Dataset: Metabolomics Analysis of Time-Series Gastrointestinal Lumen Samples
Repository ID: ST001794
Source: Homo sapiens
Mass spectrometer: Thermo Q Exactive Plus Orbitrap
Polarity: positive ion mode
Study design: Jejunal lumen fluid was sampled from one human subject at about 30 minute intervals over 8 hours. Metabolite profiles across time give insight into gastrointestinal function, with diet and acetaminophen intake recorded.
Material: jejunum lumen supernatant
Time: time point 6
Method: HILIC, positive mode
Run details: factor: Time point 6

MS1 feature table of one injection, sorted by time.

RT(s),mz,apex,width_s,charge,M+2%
67,180.102,4.9e5,2,-,-
67,131.107,4.6e5,2,-,-
67,73.065,4.4e5,3,-,-
67,256.228,2.9e5,2,-,-
67,224.186,1.0e6,3,1,-
67,257.223,7.7e5,2,-,-
67,149.060,4.1e5,2,-,-
67,252.218,3.5e5,3,-,-
67,211.097,3.3e5,2,-,-
67,240.181,2.7e5,2,-,-
67,339.217,2.3e5,8,-,-
67,346.260,1.9e5,3,-,-
67,261.222,1.6e5,2,-,-
67,74.097,2.3e6,4,-,-
67,163.133,1.9e6,11,1,-
67,212.020,7.9e5,2,-,-
67,172.170,7.0e5,2,-,-
67,214.149,6.1e5,8,-,-
67,243.207,3.0e5,2,-,-
67,225.197,2.6e5,3,-,-
67,476.358,2.1e5,2,-,-
67,249.170,2.0e5,2,-,-
67,307.190,1.9e5,3,-,-
67,526.432,1.8e5,2,-,-
67,304.213,1.6e5,2,-,-
68,77.039,1.5e6,13,-,-
68,358.260,9.9e5,3,1,-
68,330.265,8.5e5,2,1,-
68,386.291,8.4e5,2,1,-
68,302.233,5.4e5,2,-,-
68,214.036,3.7e5,3,-,-
68,285.206,2.5e5,2,-,-
68,267.196,2.4e5,2,-,-
68,242.212,2.3e5,2,-,-
68,460.270,2.0e5,4,1,-
68,230.176,1.8e5,3,1,-
68,193.159,3.3e5,2,-,-
68,250.179,3.2e5,2,-,-
68,211.170,3.0e5,2,-,-
68,229.192,2.9e5,3,-,-
68,113.060,2.8e5,3,-,-
68,309.207,1.8e5,5,-,-
68,236.150,1.7e5,2,-,-
69,372.275,4.3e5,3,-,-
69,369.028,3.5e5,2,-,-
69,344.244,3.4e5,3,-,-
69,432.239,2.9e5,3,1,-
69,149.118,2.6e5,2,-,-
69,300.218,1.7e5,3,-,-
69,214.180,1.8e6,3,1,-
69,356.244,1.3e6,3,1,-
69,171.150,1.1e6,3,1,-
69,259.239,5.5e5,3,1,-
69,361.199,3.3e5,3,1,-
69,102.092,3.3e5,3,-,-
69,92.037,2.2e5,3,-,-
69,191.128,2.2e5,2,-,-
69,216.160,2.2e5,2,-,-
69,404.207,1.7e5,2,-,-
69,303.196,1.7e5,3,-,-
69,280.176,1.7e5,2,-,-
69,319.190,1.6e5,4,-,-
70,384.275,1.3e6,3,1,-
70,342.265,6.0e5,2,-,-
70,183.102,5.7e5,2,-,-
70,279.196,4.5e5,2,-,-
70,246.171,3.8e5,2,-,-
70,263.222,3.2e5,2,-,-
70,218.139,2.8e5,2,-,-
70,400.270,2.1e5,4,-,-
70,245.212,2.1e5,2,-,-
70,614.485,1.7e5,2,-,-
70,245.223,7.0e5,2,-,-
70,214.032,5.9e5,5,-,-
70,214.150,3.9e5,2,-,-
70,123.117,3.2e5,3,-,-
70,169.123,1.9e5,4,-,-
71,74.097,2.1e6,6,-,-
71,60.045,7.0e5,3,-,-
71,201.160,5.9e5,2,-,-
71,336.239,5.7e5,2,1,-
71,372.348,3.2e5,2,-,-
71,372.239,1.7e5,7,-,-
71,283.097,6.4e5,2,-,-
71,210.007,4.9e5,2,-,-
71,309.228,3.9e5,2,-,-
71,260.021,3.0e5,2,-,-
71,113.024,2.6e5,2,-,-
71,130.050,2.4e5,2,-,-
71,326.255,2.0e5,2,-,-
71,236.944,2.0e5,2,-,-
71,214.963,1.6e5,2,-,-
72,102.128,1.2e6,5,-,-
72,186.149,7.9e5,4,1,-
72,231.207,2.4e5,4,-,-
72,227.164,1.6e5,4,-,-
72,60.045,7.9e5,2,-,-
72,242.176,5.9e5,2,-,-
72,188.129,3.8e5,2,-,-
72,198.149,2.4e5,3,-,-
72,287.234,1.7e5,2,-,-
73,152.128,6.2e5,2,-,-
73,363.263,4.2e5,2,1,-
73,471.380,3.5e5,2,1,-
73,196.119,3.5e5,2,-,-
73,179.092,3.5e5,2,-,-
73,169.134,2.3e5,4,-,-
73,85.318,1.9e5,2,-,-
73,216.196,1.6e5,2,-,-
73,89.060,4.8e5,2,-,-
73,73.065,3.8e5,2,-,-
73,117.091,2.1e5,3,-,-
73,254.161,1.7e5,3,-,-
74,217.191,1.2e6,3,1,-
74,109.101,1.0e6,2,1,-
74,155.107,6.0e5,3,-,-
74,232.191,5.8e5,2,-,-
74,111.092,4.5e5,4,-,-
74,340.249,4.5e5,2,1,-
74,149.060,2.6e5,2,-,-
74,416.268,2.6e5,2,-,-
74,277.181,2.3e5,2,-,-
74,277.249,2.2e5,2,-,-
74,240.145,5.9e5,2,-,-
74,94.065,4.7e5,1,-,-
74,223.118,4.4e5,2,-,-
75,207.102,4.7e5,2,-,-
75,447.348,2.4e5,3,-,-
75,314.233,2.1e5,2,-,-
75,269.176,1.6e5,3,-,-
75,358.259,1.6e5,4,-,-
75,94.065,1.3e6,2,1,-
75,102.128,1.3e6,3,-,-
75,483.378,2.7e5,2,2,-
75,284.171,1.9e5,2,-,-
75,370.260,1.7e5,14,-,-
76,74.097,2.2e6,2,-,-
76,80.050,9.1e5,3,-,-
76,60.045,8.1e5,6,-,-
76,108.081,2.5e5,5,-,-
76,271.203,1.7e5,2,-,-
76,100.078,1.6e5,3,-,-
76,158.118,1.3e6,3,1,-
76,95.086,6.0e5,2,1,-
76,299.234,3.7e5,3,-,-
76,418.317,3.7e5,2,1,-
76,373.260,3.5e5,2,-,-
76,141.091,3.2e5,3,-,-
76,103.006,3.2e5,2,-,-
76,203.176,2.9e5,2,-,-
76,368.117,2.6e5,2,-,-
76,395.241,2.5e5,2,-,-
77,238.202,7.5e5,2,-,-
77,210.171,6.4e5,2,-,-
77,124.087,3.8e5,25,-,-
77,237.171,3.1e5,3,-,-
77,505.391,2.8e5,2,2,-
77,117.091,2.8e5,3,-,-
77,232.155,2.7e5,2,-,-
77,426.325,2.2e5,2,-,-
77,415.317,1.9e5,2,-,-
77,193.144,2.2e6,2,1,-
77,404.302,1.7e5,2,-,-
78,74.097,2.2e6,3,-,-
78,216.196,2.1e6,2,1,-
78,218.118,4.3e5,3,-,-
78,288.181,3.9e5,3,-,-
78,527.404,2.7e5,2,2,-
78,260.150,2.2e5,3,-,-
78,243.123,1.7e5,2,-,-
78,261.254,4.4e5,2,-,-
78,383.008,6.8e5,2,1,-
78,448.338,2.3e5,2,-,-
78,165.113,1.9e5,2,-,-
79,390.286,5.3e5,1,-,-
79,345.228,4.9e5,2,-,-
79,367.210,2.1e5,1,-,-
79,362.255,4.5e5,2,-,-
79,549.417,3.0e5,2,2,-
79,327.217,2.3e5,2,-,-
79,60.045,8.6e5,1,-,-
79,344.244,5.1e5,2,1,-
79,209.139,3.0e5,2,-,-
79,144.102,2.4e5,3,-,-
79,354.228,2.1e5,2,-,-
79,470.351,1.8e5,3,2,-
79,81.070,1.8e5,4,-,-
79,201.160,1.6e5,2,-,-
80,372.275,3.6e5,3,-,-
80,309.207,3.3e5,2,-,-
80,125.071,1.6e5,8,-,-
80,123.117,1.6e5,3,-,-
80,272.223,1.8e6,2,1,-
80,254.212,7.0e5,2,-,-
80,197.081,5.0e5,2,-,-
80,317.281,5.0e5,2,-,-
80,202.181,2.8e5,2,-,-
80,186.149,2.5e5,3,-,-
80,305.244,1.5e5,2,-,-
81,571.430,2.3e5,2,2,-
